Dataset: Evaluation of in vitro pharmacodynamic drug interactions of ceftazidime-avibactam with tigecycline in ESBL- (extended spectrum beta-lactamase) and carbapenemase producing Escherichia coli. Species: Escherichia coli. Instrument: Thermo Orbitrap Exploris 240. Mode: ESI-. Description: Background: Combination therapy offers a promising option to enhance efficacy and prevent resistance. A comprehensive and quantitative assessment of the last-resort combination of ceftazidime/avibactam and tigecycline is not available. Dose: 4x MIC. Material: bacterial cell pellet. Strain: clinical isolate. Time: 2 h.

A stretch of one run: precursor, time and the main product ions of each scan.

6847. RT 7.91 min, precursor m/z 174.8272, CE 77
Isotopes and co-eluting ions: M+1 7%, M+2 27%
m/z | INTENSITY
174.8277 | 100
42.4286 | 7
60.0214 | 6
82.5693 | 6

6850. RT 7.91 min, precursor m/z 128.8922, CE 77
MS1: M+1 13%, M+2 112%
m/z | INTENSITY
128.8923 | 100
85.0294 | 1
109.8543 | 1

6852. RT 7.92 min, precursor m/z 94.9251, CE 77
m/z | INTENSITY
94.9253 | 100
76.9703 | 7

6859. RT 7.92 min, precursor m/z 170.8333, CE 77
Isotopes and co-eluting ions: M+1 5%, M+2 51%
m/z | INTENSITY
170.8334 | 100
140.6034 | 2
78.1406 | 2
155.5472 | 1
57.5963 | 1
61.0124 | 1

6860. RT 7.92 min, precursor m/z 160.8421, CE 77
m/z | INTENSITY
160.8423 | 100
140.6679 | 1
158.4297 | 1
54.4481 | 1

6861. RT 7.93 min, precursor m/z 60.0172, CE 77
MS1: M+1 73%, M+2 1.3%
m/z | INTENSITY
60.0173 | 100

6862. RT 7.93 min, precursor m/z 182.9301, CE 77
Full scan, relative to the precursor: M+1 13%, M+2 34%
m/z | INTENSITY
61.9885 | 100
182.9306 | 13
83.6007 | 3
59.6086 | 3

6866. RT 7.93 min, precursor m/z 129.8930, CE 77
m/z | INTENSITY
129.8931 | 100
42.2935 | 5
59.4879 | 5
78.4126 | 5
111.3747 | 5

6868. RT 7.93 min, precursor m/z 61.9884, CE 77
m/z | INTENSITY
61.9884 | 100
45.9935 | 7

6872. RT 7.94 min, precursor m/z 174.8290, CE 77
m/z | INTENSITY
174.8282 | 100
120.1246 | 4
123.8430 | 4
63.9554 | 4

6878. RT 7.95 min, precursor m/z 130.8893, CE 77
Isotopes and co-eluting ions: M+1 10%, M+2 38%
m/z | INTENSITY
130.8894 | 100
87.0453 | 5
110.8560 | 1

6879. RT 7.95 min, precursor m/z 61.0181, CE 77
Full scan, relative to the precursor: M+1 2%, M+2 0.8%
m/z | INTENSITY
61.0181 | 100

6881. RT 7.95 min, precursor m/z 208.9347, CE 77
m/z | INTENSITY
130.9362 | 100
53.5973 | 88
65.6540 | 86
50.3866 | 86
54.6854 | 83
89.9879 | 81
79.9548 | 78
109.7874 | 77
62.4875 | 75

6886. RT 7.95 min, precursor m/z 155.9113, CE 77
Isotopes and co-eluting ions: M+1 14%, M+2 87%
m/z | INTENSITY
61.9884 | 100
155.9113 | 50
45.9935 | 3

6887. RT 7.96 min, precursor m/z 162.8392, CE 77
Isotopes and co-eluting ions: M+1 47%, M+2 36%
m/z | INTENSITY
74.3434 | 100
44.5135 | 97
94.9537 | 96
47.1468 | 91
83.6908 | 90

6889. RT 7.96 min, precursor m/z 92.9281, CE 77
m/z | INTENSITY
92.9282 | 100
87.7953 | 4
50.9162 | 4
69.5927 | 4
44.2163 | 4

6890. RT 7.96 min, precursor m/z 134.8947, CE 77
m/z | INTENSITY
134.8948 | 100
99.9259 | 14
92.0255 | 2
88.0249 | 1
93.0138 | 1

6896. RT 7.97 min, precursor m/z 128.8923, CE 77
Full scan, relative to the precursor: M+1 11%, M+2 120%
m/z | INTENSITY
128.8923 | 100
85.0296 | 1

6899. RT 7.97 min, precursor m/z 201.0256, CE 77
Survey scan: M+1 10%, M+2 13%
m/z | INTENSITY
59.0139 | 100
201.0262 | 6
157.0358 | 5

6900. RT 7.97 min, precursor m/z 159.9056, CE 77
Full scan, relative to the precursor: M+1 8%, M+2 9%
m/z | INTENSITY
61.9884 | 100
159.9054 | 33
45.9935 | 4

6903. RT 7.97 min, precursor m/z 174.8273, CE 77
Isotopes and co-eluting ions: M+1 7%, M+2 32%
m/z | INTENSITY
174.8284 | 100
69.2300 | 3
85.1585 | 2
164.6565 | 2

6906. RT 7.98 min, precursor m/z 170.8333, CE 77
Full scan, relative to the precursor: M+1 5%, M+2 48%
m/z | INTENSITY
170.8335 | 100
128.9007 | 1

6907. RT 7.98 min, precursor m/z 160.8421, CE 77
m/z | INTENSITY
160.8424 | 100
61.9883 | 4

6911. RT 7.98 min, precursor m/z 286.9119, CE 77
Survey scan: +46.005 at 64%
m/z | INTENSITY
232.9250 | 100
214.9155 | 48
154.9481 | 16
147.0828 | 15

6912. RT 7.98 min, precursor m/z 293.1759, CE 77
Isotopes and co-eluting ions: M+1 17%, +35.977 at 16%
m/z | INTENSITY
221.1547 | 100
220.1469 | 60
236.1058 | 50
192.1140 | 7

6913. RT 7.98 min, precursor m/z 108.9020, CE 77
m/z | INTENSITY
108.9024 | 100
94.5281 | 20
72.1989 | 20
56.8026 | 20

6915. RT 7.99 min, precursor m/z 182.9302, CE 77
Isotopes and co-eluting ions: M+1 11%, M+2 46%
m/z | INTENSITY
61.9884 | 100
182.9303 | 29
45.9935 | 3

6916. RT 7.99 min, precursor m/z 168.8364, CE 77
m/z | INTENSITY
168.8364 | 100
51.1484 | 1
126.9030 | 1
142.8451 | 1

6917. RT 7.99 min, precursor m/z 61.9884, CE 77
m/z | INTENSITY
61.9884 | 100
45.9935 | 8

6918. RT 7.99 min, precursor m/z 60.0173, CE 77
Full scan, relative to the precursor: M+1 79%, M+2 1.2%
m/z | INTENSITY
60.0173 | 100
